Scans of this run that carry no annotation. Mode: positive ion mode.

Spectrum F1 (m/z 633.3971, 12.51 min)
Ion m/z | 119.085 | 123.117 | 157.100 | 159.118 | 195.104 | 197.132 | 199.147 | 207.138 | 231.136 | 243.137 | 253.195 | 255.211 | 271.204 | 281.190 | 299.200 | 300.205 | 317.210 | 318.215
RelativeIntensity | 11 | 6 | 7 | 7 | 10 | 9 | 9 | 18 | 12 | 20 | 16 | 16 | 7 | 21 | 91 | 18 | 100 | 21

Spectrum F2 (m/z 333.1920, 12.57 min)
Ion m/z | 69.070 | 81.072 | 93.070 | 95.086 | 105.070 | 107.084 | 119.085 | 121.065 | 121.100 | 133.100 | 135.080 | 137.095 | 147.080 | 147.116 | 153.091 | 159.118 | 161.133 | 189.126
RelativeIntensity | 29 | 27 | 100 | 39 | 44 | 46 | 86 | 26 | 82 | 27 | 51 | 26 | 30 | 26 | 39 | 40 | 40 | 29

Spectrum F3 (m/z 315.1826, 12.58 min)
Ion m/z | 69.069 | 81.069 | 91.054 | 93.069 | 105.070 | 107.086 | 119.086 | 121.064 | 121.102 | 135.082 | 145.102 | 147.082 | 147.118 | 157.099 | 159.114 | 161.132 | 189.127 | 197.133
RelativeIntensity | 34 | 34 | 28 | 100 | 45 | 54 | 56 | 25 | 54 | 21 | 23 | 23 | 36 | 31 | 42 | 53 | 34 | 31

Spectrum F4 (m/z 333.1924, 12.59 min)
Ion m/z | 69.070 | 81.070 | 91.054 | 93.070 | 95.086 | 105.070 | 107.085 | 119.085 | 121.063 | 121.102 | 133.101 | 135.081 | 145.100 | 147.082 | 151.074 | 161.132 | 165.090 | 189.127
RelativeIntensity | 60 | 54 | 44 | 89 | 42 | 59 | 59 | 100 | 46 | 81 | 38 | 91 | 39 | 54 | 42 | 72 | 41 | 44

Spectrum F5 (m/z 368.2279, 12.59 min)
Ion m/z | 69.070 | 81.069 | 93.068 | 107.084 | 109.098 | 119.088 | 121.067 | 121.101 | 135.080 | 147.081 | 151.074 | 153.088 | 159.081 | 161.098 | 161.134 | 165.089 | 189.134 | 315.188
RelativeIntensity | 26 | 14 | 23 | 17 | 17 | 15 | 27 | 44 | 57 | 100 | 22 | 30 | 15 | 23 | 35 | 19 | 18 | 22

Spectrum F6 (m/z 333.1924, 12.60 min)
Ion m/z | 69.070 | 81.070 | 93.070 | 95.086 | 105.070 | 107.084 | 119.086 | 121.066 | 121.100 | 133.102 | 135.080 | 145.101 | 147.080 | 159.116 | 161.097 | 161.132 | 165.091 | 189.126
RelativeIntensity | 61 | 33 | 77 | 30 | 61 | 55 | 92 | 44 | 49 | 28 | 100 | 29 | 61 | 27 | 29 | 67 | 29 | 27

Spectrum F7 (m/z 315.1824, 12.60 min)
Ion m/z | 69.067 | 81.069 | 91.053 | 93.069 | 95.084 | 105.071 | 107.083 | 119.086 | 121.065 | 121.101 | 135.082 | 147.081 | 147.116 | 148.088 | 149.093 | 159.114 | 161.133 | 189.127
RelativeIntensity | 24 | 20 | 38 | 77 | 23 | 51 | 38 | 58 | 34 | 38 | 40 | 47 | 27 | 100 | 23 | 36 | 35 | 25

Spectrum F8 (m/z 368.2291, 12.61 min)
Ion m/z | 69.069 | 93.067 | 107.084 | 119.087 | 121.067 | 121.099 | 135.082 | 137.097 | 139.077 | 147.081 | 148.081 | 149.097 | 159.078 | 161.093 | 161.133 | 165.092 | 189.126 | 315.194
RelativeIntensity | 21 | 36 | 24 | 26 | 32 | 44 | 88 | 27 | 28 | 100 | 27 | 33 | 35 | 27 | 39 | 22 | 30 | 45

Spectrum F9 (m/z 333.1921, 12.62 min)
Ion m/z | 69.070 | 79.054 | 81.069 | 93.070 | 95.085 | 105.069 | 107.085 | 109.102 | 119.085 | 121.064 | 121.102 | 133.100 | 135.080 | 147.080 | 151.075 | 161.131 | 165.091 | 189.126
RelativeIntensity | 97 | 35 | 55 | 79 | 48 | 68 | 55 | 31 | 96 | 57 | 61 | 50 | 100 | 91 | 38 | 69 | 39 | 44

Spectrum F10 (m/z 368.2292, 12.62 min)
Ion m/z | 69.070 | 93.069 | 107.084 | 119.086 | 121.063 | 121.102 | 135.080 | 139.075 | 147.080 | 151.075 | 153.091 | 159.082 | 161.132 | 163.109 | 165.090 | 189.126 | 297.189 | 315.193
RelativeIntensity | 33 | 20 | 22 | 30 | 38 | 25 | 98 | 19 | 100 | 20 | 19 | 29 | 55 | 21 | 27 | 24 | 38 | 32

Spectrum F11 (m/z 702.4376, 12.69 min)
Ion m/z | 135.080 | 299.199 | 315.191 | 316.248 | 317.205 | 318.205 | 331.186 | 333.137 | 333.204 | 334.206 | 335.218 | 336.220 | 337.216 | 349.246 | 351.233 | 354.345 | 368.233 | 371.193
RelativeIntensity | 5 | 14 | 18 | 7 | 14 | 7 | 5 | 4 | 100 | 36 | 93 | 17 | 5 | 4 | 6 | 5 | 14 | 7

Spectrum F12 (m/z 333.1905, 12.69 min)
Ion m/z | 69.069 | 79.054 | 81.069 | 91.054 | 93.070 | 105.069 | 107.085 | 119.084 | 121.065 | 121.101 | 133.101 | 135.080 | 145.100 | 147.080 | 159.081 | 161.131 | 165.091 | 189.127
RelativeIntensity | 79 | 31 | 44 | 35 | 97 | 62 | 50 | 96 | 53 | 49 | 32 | 100 | 32 | 65 | 31 | 69 | 32 | 34

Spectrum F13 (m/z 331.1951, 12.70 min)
Ion m/z | 69.070 | 81.070 | 93.070 | 95.085 | 105.070 | 107.085 | 109.102 | 119.085 | 121.063 | 121.100 | 135.080 | 145.103 | 147.080 | 149.096 | 159.114 | 161.095 | 161.132 | 165.093
RelativeIntensity | 84 | 38 | 62 | 42 | 56 | 76 | 30 | 82 | 62 | 57 | 100 | 34 | 79 | 35 | 34 | 36 | 79 | 46

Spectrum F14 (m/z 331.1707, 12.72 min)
Ion m/z | 69.069 | 81.069 | 91.055 | 93.069 | 95.085 | 105.069 | 107.086 | 119.086 | 121.062 | 121.099 | 133.102 | 135.081 | 147.080 | 151.075 | 159.115 | 161.099 | 161.131 | 165.092
RelativeIntensity | 73 | 41 | 51 | 77 | 38 | 77 | 57 | 100 | 55 | 98 | 37 | 90 | 84 | 40 | 55 | 39 | 57 | 39

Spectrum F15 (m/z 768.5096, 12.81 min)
Ion m/z | 173.062 | 317.260 | 349.201 | 365.218 | 376.259 | 376.365 | 377.074 | 377.262 | 378.321 | 393.288 | 393.452 | 394.289 | 394.406 | 395.281
RelativeIntensity | 3 | 4 | 4 | 4 | 100 | 3 | 3 | 23 | 3 | 52 | 6 | 13 | 4 | 4

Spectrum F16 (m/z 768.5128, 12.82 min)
Ion m/z | 197.139 | 317.210 | 350.188 | 367.227 | 376.257 | 376.832 | 377.261 | 378.098 | 378.272 | 384.154 | 391.140 | 393.288 | 393.469 | 394.292 | 404.126 | 420.181 | 709.365
RelativeIntensity | 4 | 5 | 4 | 5 | 100 | 5 | 45 | 4 | 8 | 5 | 5 | 90 | 6 | 30 | 4 | 5 | 4

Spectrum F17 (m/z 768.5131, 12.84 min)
Ion m/z | 317.229 | 347.188 | 376.258 | 377.264 | 377.457 | 378.199 | 393.285 | 394.286 | 395.315 | 396.272 | 661.345 | 673.342
RelativeIntensity | 3 | 3 | 100 | 20 | 3 | 3 | 77 | 19 | 5 | 3 | 3 | 3

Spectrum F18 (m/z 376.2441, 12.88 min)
Ion m/z | 119.085 | 126.048 | 147.091 | 151.081 | 159.111 | 208.135 | 209.136 | 210.130 | 218.126 | 228.104 | 274.203 | 275.174 | 292.198 | 293.185 | 294.191 | 302.185 | 303.192 | 358.247
RelativeIntensity | 5 | 6 | 5 | 4 | 5 | 4 | 12 | 7 | 9 | 4 | 5 | 13 | 55 | 51 | 9 | 100 | 15 | 16

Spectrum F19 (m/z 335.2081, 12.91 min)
Ion m/z | 69.069 | 81.071 | 93.069 | 95.085 | 105.070 | 107.083 | 119.085 | 121.062 | 121.101 | 123.114 | 131.085 | 135.078 | 145.097 | 147.117 | 159.116 | 161.132 | 213.131 | 253.191
RelativeIntensity | 17 | 26 | 62 | 13 | 18 | 17 | 41 | 15 | 100 | 22 | 19 | 14 | 17 | 18 | 30 | 15 | 15 | 15

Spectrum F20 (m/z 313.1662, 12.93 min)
Ion m/z | 79.056 | 91.057 | 93.070 | 105.074 | 107.050 | 119.086 | 121.102 | 131.082 | 133.065 | 135.080 | 147.081 | 148.086 | 159.080 | 160.080 | 161.096 | 197.097 | 203.109 | 211.111
RelativeIntensity | 10 | 10 | 26 | 12 | 10 | 23 | 33 | 11 | 12 | 31 | 11 | 17 | 100 | 11 | 16 | 18 | 11 | 16

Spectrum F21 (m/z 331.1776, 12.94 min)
Ion m/z | 69.035 | 69.069 | 93.071 | 105.072 | 107.085 | 119.087 | 121.068 | 121.101 | 131.089 | 133.100 | 135.080 | 147.081 | 151.112 | 159.082 | 159.114 | 161.135 | 175.115 | 203.106
RelativeIntensity | 27 | 30 | 68 | 34 | 24 | 33 | 21 | 100 | 32 | 36 | 87 | 40 | 49 | 41 | 25 | 26 | 23 | 57

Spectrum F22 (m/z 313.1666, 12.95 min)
Ion m/z | 69.069 | 79.054 | 81.068 | 91.053 | 93.068 | 95.086 | 105.070 | 107.085 | 119.085 | 121.101 | 135.081 | 148.086 | 159.081 | 160.083 | 187.112 | 197.097 | 211.112 | 225.091
RelativeIntensity | 14 | 7 | 8 | 9 | 14 | 10 | 13 | 10 | 10 | 23 | 21 | 8 | 100 | 12 | 7 | 16 | 13 | 7

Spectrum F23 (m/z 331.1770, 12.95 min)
Ion m/z | 69.032 | 69.069 | 91.055 | 93.069 | 105.067 | 107.085 | 119.085 | 121.101 | 133.065 | 135.082 | 137.094 | 147.081 | 151.074 | 151.112 | 159.079 | 161.094 | 179.104 | 203.110
RelativeIntensity | 21 | 35 | 23 | 44 | 25 | 27 | 63 | 82 | 20 | 100 | 20 | 57 | 30 | 25 | 78 | 24 | 23 | 34

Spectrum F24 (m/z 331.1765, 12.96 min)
Ion m/z | 69.034 | 69.070 | 91.054 | 93.071 | 105.071 | 107.085 | 119.085 | 121.100 | 133.102 | 135.080 | 147.081 | 151.112 | 159.081 | 160.084 | 161.133 | 199.113 | 203.108 | 209.096
RelativeIntensity | 16 | 14 | 15 | 29 | 18 | 14 | 45 | 49 | 12 | 47 | 67 | 14 | 100 | 15 | 18 | 13 | 18 | 22

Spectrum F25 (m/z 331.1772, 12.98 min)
Ion m/z | 69.070 | 93.070 | 95.085 | 105.070 | 107.085 | 119.085 | 121.101 | 135.080 | 147.080 | 148.083 | 159.080 | 160.082 | 161.128 | 173.093 | 199.112 | 209.096 | 223.111 | 295.165
RelativeIntensity | 8 | 16 | 8 | 10 | 12 | 27 | 41 | 25 | 71 | 9 | 100 | 13 | 7 | 8 | 12 | 13 | 7 | 7

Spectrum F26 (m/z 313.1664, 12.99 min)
Ion m/z | 69.069 | 79.054 | 93.070 | 95.083 | 105.069 | 107.087 | 119.084 | 121.101 | 135.079 | 147.079 | 159.080 | 160.083 | 185.098 | 197.095 | 199.112 | 209.095 | 211.111 | 295.170
RelativeIntensity | 7 | 5 | 7 | 5 | 5 | 4 | 8 | 16 | 9 | 10 | 100 | 11 | 4 | 6 | 7 | 7 | 8 | 6

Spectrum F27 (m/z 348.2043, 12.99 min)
Ion m/z | 93.070 | 107.085 | 119.087 | 121.067 | 121.101 | 135.082 | 147.079 | 149.099 | 159.080 | 165.092 | 167.105 | 173.097 | 199.109 | 209.092 | 213.129 | 227.105 | 295.170 | 313.186
RelativeIntensity | 19 | 8 | 16 | 9 | 40 | 12 | 55 | 9 | 100 | 12 | 9 | 12 | 13 | 21 | 11 | 8 | 18 | 10

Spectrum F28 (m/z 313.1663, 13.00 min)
Ion m/z | 69.070 | 81.069 | 93.069 | 95.086 | 119.087 | 121.066 | 121.102 | 135.083 | 147.079 | 148.087 | 149.095 | 159.080 | 160.084 | 197.095 | 199.112 | 209.096 | 211.110 | 227.107
RelativeIntensity | 4 | 5 | 4 | 5 | 6 | 3 | 12 | 7 | 11 | 4 | 5 | 100 | 11 | 4 | 6 | 9 | 7 | 4

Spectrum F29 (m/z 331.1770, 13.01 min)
Ion m/z | 71.049 | 95.086 | 107.085 | 119.086 | 121.064 | 121.102 | 135.081 | 147.080 | 148.084 | 149.095 | 159.081 | 160.084 | 199.113 | 209.095 | 213.126 | 223.113 | 227.107 | 295.169
RelativeIntensity | 4 | 6 | 6 | 23 | 5 | 11 | 9 | 69 | 6 | 5 | 100 | 11 | 9 | 15 | 4 | 5 | 4 | 5

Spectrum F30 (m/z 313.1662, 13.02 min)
Ion m/z | 91.054 | 93.070 | 95.084 | 107.085 | 119.085 | 121.064 | 121.101 | 135.079 | 145.060 | 147.081 | 148.089 | 159.081 | 160.084 | 173.096 | 185.093 | 199.114 | 209.096 | 211.111
RelativeIntensity | 4 | 4 | 4 | 6 | 9 | 5 | 5 | 7 | 4 | 12 | 3 | 100 | 11 | 4 | 4 | 9 | 15 | 5

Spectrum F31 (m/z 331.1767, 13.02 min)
Ion m/z | 71.048 | 93.069 | 95.085 | 107.085 | 119.085 | 121.101 | 135.081 | 147.080 | 148.084 | 149.097 | 159.080 | 160.083 | 173.096 | 199.112 | 209.096 | 223.110 | 227.109 | 295.169
RelativeIntensity | 3 | 4 | 4 | 4 | 21 | 8 | 9 | 58 | 5 | 4 | 100 | 13 | 3 | 8 | 15 | 5 | 5 | 5

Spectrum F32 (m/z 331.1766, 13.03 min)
Ion m/z | 91.054 | 95.085 | 107.085 | 119.086 | 121.065 | 121.101 | 135.080 | 147.081 | 148.085 | 149.095 | 159.081 | 160.084 | 199.111 | 209.095 | 210.099 | 223.112 | 227.106 | 295.169
RelativeIntensity | 4 | 4 | 4 | 21 | 5 | 8 | 10 | 62 | 7 | 4 | 100 | 11 | 8 | 16 | 4 | 5 | 4 | 4

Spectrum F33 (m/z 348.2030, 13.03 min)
Ion m/z | 93.070 | 95.086 | 119.085 | 121.101 | 135.082 | 139.112 | 147.080 | 148.081 | 149.098 | 159.080 | 160.085 | 165.089 | 167.107 | 199.114 | 209.096 | 213.126 | 227.104 | 295.169
RelativeIntensity | 8 | 8 | 12 | 25 | 9 | 6 | 47 | 10 | 9 | 100 | 10 | 6 | 8 | 8 | 12 | 7 | 6 | 17

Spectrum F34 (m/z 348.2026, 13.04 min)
Ion m/z | 93.071 | 95.085 | 119.086 | 121.101 | 135.080 | 147.081 | 148.088 | 149.095 | 159.080 | 160.083 | 161.095 | 167.104 | 199.112 | 209.096 | 227.105 | 285.183 | 295.167 | 313.176
RelativeIntensity | 8 | 8 | 14 | 22 | 10 | 50 | 6 | 10 | 100 | 12 | 7 | 7 | 8 | 17 | 9 | 6 | 12 | 8

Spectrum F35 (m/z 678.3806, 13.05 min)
Ion m/z | 159.078 | 167.107 | 209.094 | 295.166 | 313.179 | 314.184 | 315.196 | 331.189 | 332.192 | 333.202 | 348.213 | 349.219
RelativeIntensity | 5 | 3 | 3 | 5 | 56 | 13 | 2 | 100 | 23 | 4 | 4 | 3

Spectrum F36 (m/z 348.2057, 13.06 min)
Ion m/z | 93.071 | 95.086 | 107.084 | 119.085 | 121.099 | 135.079 | 147.080 | 149.097 | 159.081 | 160.083 | 161.099 | 165.089 | 167.106 | 199.114 | 209.097 | 285.186 | 295.168 | 313.175
RelativeIntensity | 9 | 7 | 9 | 14 | 29 | 13 | 49 | 9 | 100 | 12 | 9 | 11 | 7 | 10 | 12 | 8 | 14 | 12

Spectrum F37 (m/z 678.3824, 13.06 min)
Ion m/z | 159.083 | 167.107 | 209.099 | 285.190 | 295.171 | 313.180 | 314.181 | 315.180 | 331.190 | 332.192 | 333.194 | 348.219
RelativeIntensity | 5 | 3 | 3 | 2 | 7 | 66 | 13 | 2 | 100 | 23 | 6 | 4

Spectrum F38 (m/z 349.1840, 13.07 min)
Ion m/z | 93.070 | 95.085 | 107.086 | 119.085 | 121.102 | 135.080 | 147.080 | 149.092 | 159.081 | 160.085 | 161.095 | 165.090 | 199.110 | 209.096 | 213.123 | 285.186 | 295.170 | 313.177
RelativeIntensity | 15 | 11 | 10 | 20 | 41 | 9 | 59 | 12 | 100 | 13 | 17 | 15 | 15 | 22 | 14 | 9 | 21 | 15

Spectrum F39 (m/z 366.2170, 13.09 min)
Ion m/z | 93.067 | 95.046 | 105.068 | 107.089 | 113.059 | 119.085 | 121.101 | 122.101 | 135.082 | 135.118 | 145.098 | 147.084 | 151.075 | 153.094 | 161.093 | 161.133 | 169.086 | 191.143
RelativeIntensity | 19 | 11 | 9 | 11 | 11 | 29 | 100 | 16 | 14 | 15 | 9 | 13 | 17 | 14 | 16 | 18 | 10 | 15

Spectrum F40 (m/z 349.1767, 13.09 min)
Ion m/z | 71.050 | 93.069 | 95.049 | 107.084 | 119.085 | 121.100 | 122.103 | 135.079 | 147.081 | 159.079 | 160.081 | 161.095 | 167.105 | 199.110 | 209.096 | 227.107 | 295.165 | 313.176
RelativeIntensity | 9 | 31 | 11 | 15 | 23 | 53 | 11 | 15 | 49 | 100 | 13 | 12 | 20 | 18 | 13 | 12 | 25 | 15

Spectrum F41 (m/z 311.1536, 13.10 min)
Ion m/z | 81.068 | 105.068 | 119.087 | 121.061 | 131.087 | 133.062 | 135.084 | 145.101 | 147.080 | 149.092 | 159.080 | 167.101 | 185.096 | 197.093 | 199.114 | 209.093 | 227.102 | 243.107
RelativeIntensity | 8 | 7 | 8 | 6 | 6 | 6 | 12 | 7 | 11 | 4 | 100 | 5 | 6 | 8 | 7 | 9 | 6 | 5

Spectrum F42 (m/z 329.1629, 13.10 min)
Ion m/z | 81.069 | 91.053 | 93.071 | 95.048 | 95.084 | 107.050 | 107.084 | 119.085 | 121.099 | 133.063 | 135.080 | 147.080 | 159.081 | 161.056 | 199.111 | 209.095 | 227.106 | 295.174
RelativeIntensity | 9 | 16 | 22 | 10 | 9 | 14 | 13 | 40 | 15 | 9 | 32 | 76 | 100 | 11 | 15 | 20 | 10 | 12

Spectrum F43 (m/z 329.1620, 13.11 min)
Ion m/z | 79.052 | 83.049 | 91.055 | 93.069 | 95.049 | 105.070 | 107.050 | 107.085 | 119.085 | 121.100 | 131.085 | 135.079 | 147.080 | 159.080 | 161.059 | 199.110 | 209.093 | 227.108
RelativeIntensity | 14 | 15 | 14 | 24 | 23 | 15 | 30 | 23 | 32 | 16 | 12 | 34 | 76 | 100 | 13 | 18 | 21 | 12

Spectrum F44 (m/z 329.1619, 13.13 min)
Ion m/z | 83.049 | 91.054 | 93.070 | 95.049 | 105.071 | 107.049 | 107.084 | 119.084 | 121.101 | 133.063 | 135.080 | 147.080 | 149.093 | 159.080 | 161.058 | 199.108 | 209.093 | 227.105
RelativeIntensity | 36 | 26 | 63 | 44 | 42 | 49 | 34 | 52 | 27 | 21 | 85 | 60 | 18 | 100 | 22 | 18 | 19 | 21

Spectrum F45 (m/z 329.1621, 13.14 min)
Ion m/z | 67.018 | 79.053 | 83.049 | 91.053 | 93.069 | 95.051 | 105.068 | 107.048 | 107.084 | 119.085 | 121.100 | 135.079 | 147.082 | 150.101 | 159.080 | 161.060 | 209.097 | 227.109
RelativeIntensity | 26 | 24 | 47 | 24 | 87 | 54 | 55 | 85 | 59 | 79 | 25 | 100 | 73 | 25 | 95 | 38 | 33 | 42

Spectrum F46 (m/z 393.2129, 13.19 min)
Ion m/z | 95.050 | 121.098 | 133.101 | 170.117 | 175.146 | 191.143 | 201.136 | 203.158 | 219.139 | 219.182 | 220.141 | 255.157 | 293.191 | 297.171 | 298.166 | 302.182 | 376.260 | 377.260
RelativeIntensity | 13 | 5 | 18 | 6 | 8 | 25 | 13 | 6 | 18 | 6 | 7 | 5 | 7 | 19 | 5 | 7 | 100 | 18

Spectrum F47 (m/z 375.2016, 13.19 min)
Ion m/z | 83.050 | 95.049 | 97.107 | 113.094 | 121.102 | 123.119 | 173.135 | 175.149 | 191.143 | 201.126 | 255.175 | 269.192 | 292.221 | 293.193 | 297.177 | 302.197 | 315.199 | 316.199
RelativeIntensity | 52 | 100 | 11 | 14 | 15 | 11 | 13 | 15 | 29 | 64 | 13 | 11 | 17 | 21 | 15 | 14 | 31 | 11

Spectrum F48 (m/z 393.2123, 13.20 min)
Ion m/z | 95.047 | 119.087 | 121.110 | 133.102 | 135.115 | 151.075 | 175.146 | 191.142 | 201.126 | 202.136 | 203.169 | 219.139 | 255.167 | 297.170 | 298.183 | 315.194 | 376.265 | 377.263
RelativeIntensity | 30 | 17 | 11 | 36 | 13 | 12 | 21 | 36 | 34 | 14 | 10 | 41 | 25 | 31 | 13 | 19 | 100 | 18

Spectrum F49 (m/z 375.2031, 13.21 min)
Ion m/z | 67.054 | 83.048 | 95.049 | 96.053 | 119.082 | 123.043 | 133.099 | 173.129 | 175.145 | 177.123 | 191.143 | 201.127 | 202.130 | 287.211 | 293.183 | 297.197 | 315.194 | 316.199
RelativeIntensity | 16 | 47 | 100 | 7 | 9 | 10 | 9 | 10 | 12 | 9 | 15 | 49 | 10 | 7 | 9 | 9 | 31 | 11

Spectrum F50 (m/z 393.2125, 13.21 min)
Ion m/z | 67.055 | 95.050 | 119.083 | 133.099 | 175.145 | 177.125 | 191.143 | 201.127 | 209.156 | 219.138 | 220.145 | 237.147 | 251.162 | 255.156 | 297.171 | 315.211 | 376.258 | 377.263
RelativeIntensity | 12 | 39 | 29 | 29 | 41 | 13 | 75 | 51 | 12 | 75 | 12 | 14 | 19 | 15 | 60 | 14 | 100 | 14

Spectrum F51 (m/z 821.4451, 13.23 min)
Ion m/z | 113.096 | 175.148 | 201.126 | 205.155 | 255.154 | 297.172 | 298.183 | 298.237 | 309.172 | 315.190 | 333.208 | 334.225 | 357.201 | 375.218 | 376.215 | 393.226 | 394.222 | 411.281
RelativeIntensity | 18 | 17 | 13 | 9 | 11 | 59 | 13 | 10 | 24 | 33 | 25 | 11 | 26 | 100 | 37 | 78 | 16 | 11

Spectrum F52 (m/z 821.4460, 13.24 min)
Ion m/z | 113.096 | 201.128 | 237.140 | 297.172 | 298.177 | 309.171 | 315.191 | 315.239 | 323.186 | 333.207 | 357.205 | 357.251 | 358.201 | 375.219 | 376.223 | 393.223 | 394.241 | 411.236
RelativeIntensity | 17 | 12 | 10 | 58 | 8 | 20 | 29 | 10 | 13 | 28 | 20 | 13 | 13 | 100 | 21 | 58 | 15 | 12

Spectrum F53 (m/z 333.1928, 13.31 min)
Ion m/z | 81.068 | 93.069 | 95.085 | 105.069 | 109.062 | 109.101 | 119.088 | 121.065 | 121.100 | 122.103 | 131.086 | 133.101 | 137.060 | 137.091 | 147.082 | 159.115 | 193.084 | 223.132
RelativeIntensity | 21 | 100 | 17 | 32 | 18 | 17 | 29 | 18 | 63 | 18 | 18 | 23 | 46 | 17 | 28 | 24 | 18 | 20

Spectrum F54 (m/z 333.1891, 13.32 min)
Ion m/z | 81.070 | 93.071 | 105.069 | 107.084 | 119.084 | 121.064 | 121.099 | 135.081 | 137.060 | 137.093 | 147.081 | 149.099 | 151.110 | 159.117 | 161.133 | 165.092 | 193.086 | 205.117
RelativeIntensity | 33 | 100 | 31 | 33 | 35 | 33 | 95 | 33 | 67 | 31 | 27 | 22 | 30 | 26 | 24 | 33 | 23 | 22

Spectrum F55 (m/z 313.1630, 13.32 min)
Ion m/z | 69.069 | 81.069 | 93.071 | 95.086 | 107.086 | 111.042 | 119.086 | 121.064 | 121.099 | 135.080 | 139.109 | 147.079 | 149.098 | 159.080 | 160.084 | 173.097 | 197.092 | 211.109
RelativeIntensity | 17 | 17 | 16 | 17 | 11 | 8 | 29 | 24 | 23 | 46 | 8 | 47 | 9 | 100 | 17 | 11 | 11 | 17

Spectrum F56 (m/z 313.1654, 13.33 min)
Ion m/z | 67.054 | 69.069 | 93.068 | 95.083 | 105.074 | 107.085 | 119.086 | 121.063 | 121.099 | 135.081 | 147.082 | 159.081 | 160.084 | 161.097 | 169.104 | 173.093 | 197.098 | 211.110
RelativeIntensity | 9 | 8 | 19 | 8 | 7 | 8 | 23 | 14 | 20 | 40 | 29 | 100 | 14 | 13 | 8 | 20 | 10 | 12

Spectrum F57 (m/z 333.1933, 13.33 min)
Ion m/z | 79.055 | 81.071 | 91.057 | 93.070 | 105.070 | 107.086 | 109.064 | 109.100 | 119.085 | 121.061 | 121.101 | 122.102 | 135.080 | 137.060 | 147.080 | 163.073 | 165.088 | 193.086
RelativeIntensity | 21 | 21 | 19 | 100 | 24 | 30 | 21 | 20 | 32 | 40 | 87 | 25 | 22 | 49 | 27 | 17 | 24 | 22

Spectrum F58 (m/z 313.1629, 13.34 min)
Ion m/z | 79.053 | 81.068 | 91.051 | 93.068 | 107.084 | 111.045 | 119.086 | 121.065 | 121.102 | 131.086 | 135.081 | 147.078 | 159.080 | 160.083 | 173.092 | 185.102 | 197.097 | 211.108
RelativeIntensity | 12 | 10 | 8 | 17 | 11 | 10 | 34 | 15 | 27 | 8 | 48 | 39 | 100 | 9 | 10 | 8 | 8 | 17

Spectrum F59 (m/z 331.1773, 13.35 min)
Ion m/z | 93.070 | 95.050 | 105.070 | 107.086 | 109.064 | 119.085 | 121.064 | 121.101 | 133.100 | 135.078 | 137.059 | 137.099 | 147.080 | 151.111 | 163.077 | 165.089 | 175.108 | 181.087
RelativeIntensity | 100 | 14 | 19 | 22 | 21 | 41 | 64 | 59 | 39 | 19 | 27 | 26 | 27 | 18 | 23 | 40 | 19 | 22

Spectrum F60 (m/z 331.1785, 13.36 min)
Ion m/z | 81.069 | 91.054 | 93.070 | 105.070 | 107.089 | 109.102 | 119.084 | 121.064 | 121.101 | 133.101 | 135.080 | 137.061 | 137.092 | 147.081 | 151.113 | 163.073 | 165.092 | 181.084
RelativeIntensity | 23 | 17 | 100 | 12 | 12 | 21 | 28 | 31 | 71 | 27 | 18 | 30 | 18 | 21 | 23 | 21 | 24 | 25

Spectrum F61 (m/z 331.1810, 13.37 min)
Ion m/z | 81.069 | 91.054 | 93.069 | 105.070 | 107.085 | 109.098 | 119.085 | 121.065 | 121.102 | 133.101 | 135.080 | 137.060 | 147.080 | 151.111 | 159.080 | 163.075 | 165.090 | 181.084
RelativeIntensity | 19 | 18 | 100 | 19 | 23 | 15 | 26 | 54 | 61 | 18 | 16 | 16 | 18 | 23 | 17 | 16 | 29 | 18

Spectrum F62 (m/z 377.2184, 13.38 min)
Ion m/z | 105.069 | 107.084 | 119.085 | 159.119 | 185.127 | 191.143 | 199.152 | 200.163 | 253.200 | 271.206 | 272.212 | 275.191 | 292.202 | 293.176 | 299.197 | 302.193 | 317.209 | 318.214
RelativeIntensity | 9 | 10 | 16 | 9 | 19 | 13 | 20 | 11 | 16 | 100 | 24 | 9 | 9 | 9 | 30 | 15 | 40 | 20

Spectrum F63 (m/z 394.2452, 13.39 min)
Ion m/z | 81.070 | 121.102 | 145.107 | 151.043 | 157.097 | 159.115 | 173.134 | 185.127 | 199.147 | 253.195 | 259.156 | 271.202 | 272.206 | 299.205 | 317.210 | 318.224 | 376.259 | 377.259
RelativeIntensity | 17 | 18 | 8 | 8 | 9 | 12 | 11 | 9 | 16 | 10 | 10 | 100 | 19 | 20 | 50 | 12 | 75 | 17

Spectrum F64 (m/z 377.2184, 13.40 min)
Ion m/z | 81.069 | 121.098 | 145.099 | 159.114 | 173.132 | 185.132 | 191.142 | 199.142 | 243.142 | 253.192 | 271.205 | 272.206 | 275.206 | 281.183 | 299.200 | 302.181 | 317.206 | 318.212
RelativeIntensity | 6 | 7 | 11 | 7 | 7 | 22 | 11 | 13 | 6 | 17 | 100 | 26 | 8 | 6 | 31 | 6 | 33 | 7

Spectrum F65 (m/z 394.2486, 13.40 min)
Ion m/z | 93.068 | 95.086 | 119.083 | 121.099 | 157.099 | 185.134 | 199.147 | 243.170 | 253.194 | 271.203 | 272.209 | 275.194 | 281.194 | 299.199 | 317.210 | 318.205 | 376.261 | 377.258
RelativeIntensity | 11 | 8 | 13 | 10 | 9 | 14 | 13 | 8 | 19 | 100 | 24 | 7 | 9 | 24 | 36 | 11 | 56 | 20

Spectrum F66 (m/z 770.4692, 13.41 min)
Ion m/z | 99.045 | 187.104 | 299.237 | 301.172 | 317.217 | 317.294 | 318.212 | 333.395 | 365.215 | 377.230 | 378.234 | 379.204 | 379.244 | 391.209 | 394.258 | 395.268 | 599.196
RelativeIntensity | 4 | 4 | 4 | 4 | 17 | 4 | 6 | 4 | 4 | 100 | 21 | 6 | 5 | 3 | 18 | 9 | 3

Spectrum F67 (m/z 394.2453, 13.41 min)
Ion m/z | 93.066 | 95.084 | 105.068 | 121.102 | 145.099 | 169.103 | 173.132 | 179.135 | 185.130 | 197.136 | 199.154 | 253.191 | 271.205 | 272.209 | 299.195 | 317.213 | 376.259 | 377.261
RelativeIntensity | 8 | 7 | 6 | 8 | 10 | 7 | 14 | 8 | 14 | 6 | 13 | 16 | 100 | 20 | 21 | 34 | 46 | 8

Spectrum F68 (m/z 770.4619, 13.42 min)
Ion m/z | 167.036 | 271.191 | 312.176 | 317.207 | 318.220 | 318.274 | 359.211 | 361.390 | 377.228 | 378.233 | 379.223 | 394.257 | 395.259
RelativeIntensity | 4 | 3 | 3 | 21 | 4 | 3 | 3 | 3 | 100 | 30 | 6 | 37 | 5

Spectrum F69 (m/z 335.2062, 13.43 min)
Ion m/z | 71.046 | 79.053 | 93.068 | 105.069 | 107.086 | 119.086 | 121.101 | 122.104 | 131.087 | 133.097 | 145.099 | 149.088 | 157.101 | 159.117 | 163.084 | 165.111 | 185.131 | 213.125
RelativeIntensity | 5 | 9 | 23 | 10 | 8 | 15 | 100 | 15 | 5 | 6 | 5 | 5 | 6 | 14 | 5 | 5 | 6 | 17

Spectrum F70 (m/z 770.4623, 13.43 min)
Ion m/z | 271.245 | 315.196 | 317.213 | 318.213 | 359.232 | 377.229 | 378.233 | 379.243 | 394.258 | 395.264
RelativeIntensity | 3 | 3 | 13 | 4 | 2 | 100 | 29 | 4 | 27 | 6

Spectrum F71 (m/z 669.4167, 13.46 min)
Ion m/z | 93.070 | 121.101 | 122.103 | 135.117 | 159.115 | 179.105 | 199.094 | 213.123 | 241.144 | 271.203 | 281.188 | 289.216 | 299.199 | 300.201 | 317.212 | 318.214 | 335.222 | 336.223
RelativeIntensity | 3 | 100 | 8 | 4 | 4 | 3 | 3 | 9 | 6 | 15 | 7 | 7 | 55 | 18 | 44 | 17 | 41 | 11

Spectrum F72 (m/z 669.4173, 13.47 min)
Ion m/z | 119.085 | 121.101 | 122.105 | 159.116 | 213.127 | 223.131 | 241.144 | 253.196 | 271.204 | 272.207 | 281.189 | 289.216 | 299.199 | 300.203 | 317.209 | 318.212 | 335.221 | 336.221
RelativeIntensity | 3 | 100 | 8 | 3 | 6 | 2 | 6 | 3 | 12 | 3 | 6 | 6 | 48 | 10 | 47 | 12 | 42 | 10

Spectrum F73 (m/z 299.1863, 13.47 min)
Ion m/z | 81.069 | 99.080 | 105.069 | 107.083 | 119.084 | 121.103 | 143.083 | 145.101 | 157.099 | 159.115 | 171.076 | 185.098 | 185.134 | 195.114 | 197.131 | 213.127 | 214.133 | 227.142
RelativeIntensity | 9 | 10 | 8 | 7 | 21 | 8 | 10 | 13 | 14 | 9 | 7 | 8 | 13 | 11 | 9 | 100 | 19 | 10

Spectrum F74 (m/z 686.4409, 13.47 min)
Ion m/z | 121.101 | 122.102 | 289.216 | 299.199 | 300.202 | 317.209 | 318.215 | 335.220 | 336.223 | 337.228 | 352.246
RelativeIntensity | 26 | 3 | 3 | 18 | 3 | 26 | 6 | 100 | 21 | 2 | 6

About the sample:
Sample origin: Eremophila foliosissima
Acquired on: micrOTOF-Q II
Sample: setting: eremean; phylogenetic clade: h12; material: leaf extract
Data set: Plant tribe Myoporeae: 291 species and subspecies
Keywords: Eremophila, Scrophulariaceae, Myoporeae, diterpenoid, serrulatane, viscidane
